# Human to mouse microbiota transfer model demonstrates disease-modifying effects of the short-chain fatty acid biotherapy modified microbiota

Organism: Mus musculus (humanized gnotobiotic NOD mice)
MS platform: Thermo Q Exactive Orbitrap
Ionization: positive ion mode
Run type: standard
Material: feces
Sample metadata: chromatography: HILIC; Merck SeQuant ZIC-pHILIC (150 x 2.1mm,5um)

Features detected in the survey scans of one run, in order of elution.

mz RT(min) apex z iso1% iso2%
508.847 12.69 1.2e5 - - -
118.050 12.69 1.2e5 - - -
88.076 12.71 2.5e5 - - -
117.074 12.71 1.8e5 - - -
778.831 12.71 1.7e5 - - -
220.134 12.71 1.5e5 - - -
277.732 12.71 1.5e5 - - -
240.132 12.71 9.4e4 - - -
115.052 12.72 2.0e5 - - -
114.087 12.72 1.3e5 - - -
598.841 12.74 1.4e5 - - -
132.965 12.74 1.1e5 - - -
127.087 12.74 1.0e5 - - -
231.134 12.76 1.3e5 - - -
149.118 12.77 1.2e5 - - -
229.155 12.77 1.2e5 - - -
360.181 12.77 1.1e5 - - -
114.066 12.79 1.7e5 - - -
968.778 12.79 1.6e5 - - -
500.996 12.79 1.3e5 - - -
522.979 12.79 1.2e5 - - -
262.144 12.79 9.2e4 - - -
163.133 12.79 9.0e4 - - -
212.165 12.80 9.6e4 - - -
333.031 12.82 4.2e5 - - -
355.013 12.82 2.5e5 - - -
682.522 12.82 1.1e5 - - -
104.074 12.82 1.0e5 - - -
212.112 12.83 4.5e5 - - -
340.204 12.83 1.8e5 - - -
158.165 12.83 1.2e5 - - -
183.102 12.83 9.4e4 - - -
226.181 12.83 9.3e4 - - -
362.242 12.85 1.8e5 - - -
316.189 12.85 1.7e5 - - -
156.139 12.85 1.3e5 - - -
438.995 12.85 1.1e5 - - -
144.081 12.85 1.1e5 - - -
294.207 12.85 1.1e5 - - -
357.283 12.85 1.1e5 - - -
246.134 12.85 1.0e5 - - -
180.089 12.87 7.1e5 - - -
191.046 12.87 1.3e5 - - -
252.108 12.87 1.1e5 - - -
175.087 12.87 1.0e5 - - -
96.957 12.88 3.3e5 - - -
143.082 12.88 1.9e5 - - -
169.112 12.88 1.2e5 - - -
227.140 12.88 1.1e5 - - -
228.123 12.88 1.1e5 - - -
167.082 12.88 9.9e4 - - -
225.143 12.88 9.7e4 - - -
212.123 12.90 3.2e5 - - -
212.135 12.90 2.4e5 - - -
254.077 12.90 2.2e5 - - -
340.294 12.90 1.7e5 - - -
102.055 12.91 3.5e5 - - -
340.226 12.91 2.1e5 - - -
176.067 12.91 1.8e5 - - -
413.791 12.93 1.4e5 - - -
358.894 12.93 1.2e5 - - -
155.107 12.93 9.4e4 - - -
1052.760 12.93 9.0e4 - - -
212.129 12.94 3.1e5 - - -
816.782 12.94 1.2e5 - - -
215.176 12.94 1.1e5 - - -
648.818 12.94 9.7e4 - - -
307.213 12.96 1.2e5 - - -
808.797 12.96 1.1e5 - - -
212.056 12.97 2.5e5 - - -
251.055 12.97 1.2e5 - - -
173.129 12.97 1.0e5 - - -
735.805 12.97 1.0e5 - - -
118.065 12.97 9.1e4 - - -
376.859 12.97 9.1e4 - - -
340.338 12.99 1.7e5 - - -
154.087 12.99 1.4e5 - - -
145.986 12.99 1.2e5 - - -
601.847 12.99 1.1e5 - - -
187.145 12.99 1.1e5 - - -
216.124 12.99 1.0e5 - - -
268.104 12.99 9.3e4 - - -
102.128 13.01 3.5e5 - - -
1114.757 13.01 1.4e5 - - -
249.158 13.01 1.1e5 - - -
530.829 13.01 1.0e5 - - -
606.827 13.01 1.0e5 - - -
132.102 13.01 1.0e5 - - -
354.877 13.01 9.7e4 - - -
146.118 13.02 3.4e5 - - -
340.329 13.02 1.6e5 - - -
340.426 13.02 9.1e4 - - -
166.108 13.04 1.1e5 - - -
822.796 13.04 1.1e5 - - -
754.778 13.04 9.5e4 - - -
153.074 13.05 4.0e5 - - -
88.076 13.05 2.8e5 - - -
710.817 13.05 9.4e4 - - -
292.877 13.07 3.2e5 - - -
270.896 13.07 1.1e5 - - -
136.062 13.07 9.4e4 - - -
210.098 13.08 5.6e5 - - -
358.919 13.08 2.2e5 - - -
149.118 13.08 1.0e5 - - -
256.101 13.08 1.0e5 - - -
279.159 13.10 3.3e5 - - -
144.102 13.10 2.1e5 - - -
398.842 13.10 1.1e5 - - -
156.066 13.10 1.1e5 - - -
193.071 13.12 4.2e5 - - -
640.833 13.12 1.3e5 - - -
884.795 13.13 1.8e5 - - -
590.856 13.13 1.3e5 - - -
173.081 13.13 1.3e5 - - -
212.112 13.15 4.2e5 - - -
212.062 13.15 3.8e5 - - -
256.080 13.15 3.3e5 - - -
676.812 13.15 1.9e5 - - -
237.035 13.15 1.7e5 - - -
462.351 13.15 1.7e5 - - -
652.759 13.15 1.3e5 - - -
227.139 13.15 1.1e5 - - -
240.143 13.15 9.3e4 - - -
592.832 13.16 1.1e5 - - -
139.039 13.16 9.6e4 - - -
307.213 13.18 1.6e5 - - -
340.804 13.18 1.3e5 - - -
198.186 13.18 1.1e5 - - -
132.965 13.18 1.1e5 - - -
682.823 13.18 1.1e5 - - -
294.207 13.18 9.5e4 - - -
705.841 13.18 9.0e4 - - -
508.847 13.19 1.5e5 - - -
148.097 13.21 6.1e5 - - -
161.091 13.21 1.4e5 - - -
166.975 13.21 1.4e5 - - -
697.540 13.23 2.3e5 - - -
156.102 13.23 1.6e5 - - -
900.762 13.23 1.3e5 - - -
536.840 13.23 9.5e4 - - -
679.451 13.23 9.2e4 - - -
197.129 13.24 1.0e5 - - -
758.822 13.26 1.2e5 - - -
454.847 13.26 1.0e5 - - -
240.132 13.26 9.4e4 - - -
252.108 13.26 9.1e4 - - -
179.107 13.27 1.2e5 - - -
250.189 13.27 1.0e5 - - -
183.113 13.29 6.5e5 1 14 -
88.076 13.29 1.8e5 - - -
453.278 13.29 1.4e5 - - -
235.118 13.29 1.2e5 - - -
208.939 13.30 1.2e5 - - -
142.123 13.30 9.8e4 - - -
212.018 13.30 9.4e4 - - -
614.810 13.32 1.1e5 - - -
212.936 13.34 2.4e5 - - -
113.023 13.34 2.0e5 - - -
131.034 13.34 1.8e5 - - -
552.812 13.34 1.4e5 - - -
690.806 13.34 1.2e5 - - -
693.814 13.34 1.2e5 - - -
170.141 13.34 9.1e4 - - -
754.779 13.35 1.1e5 - - -
123.044 13.35 9.2e4 - - -
150.027 13.37 1.3e5 - - -
472.378 13.37 1.3e5 - - -
226.180 13.37 1.1e5 - - -
95.060 13.38 2.8e5 - - -
168.066 13.38 2.4e5 - - -
212.012 13.38 1.3e5 - - -
620.824 13.38 1.1e5 - - -
277.090 13.38 1.0e5 - - -
130.958 13.38 9.7e4 - - -
216.124 13.38 9.4e4 - - -
679.452 13.38 9.2e4 - - -
243.170 13.38 9.0e4 - - -
174.186 13.40 2.6e5 - - -
235.689 13.40 1.6e5 - - -
608.795 13.40 1.1e5 - - -
111.044 13.40 1.0e5 - - -
88.076 13.41 2.7e5 - - -
220.082 13.41 2.6e5 - - -
254.174 13.41 1.8e5 - - -
486.836 13.41 9.4e4 - - -
294.874 13.43 1.1e5 - - -
171.105 13.43 1.0e5 - - -
480.822 13.45 1.9e5 - - -
663.849 13.45 1.1e5 - - -
727.821 13.45 1.1e5 - - -
590.856 13.46 1.1e5 - - -
443.839 13.46 9.4e4 - - -
227.199 13.48 1.2e5 - - -
268.104 13.48 1.1e5 - - -
785.780 13.48 9.5e4 - - -
212.135 13.49 3.0e5 - - -
340.339 13.49 1.8e5 - - -
362.242 13.49 1.3e5 - - -
169.074 13.49 1.1e5 - - -
193.134 13.49 1.0e5 - - -
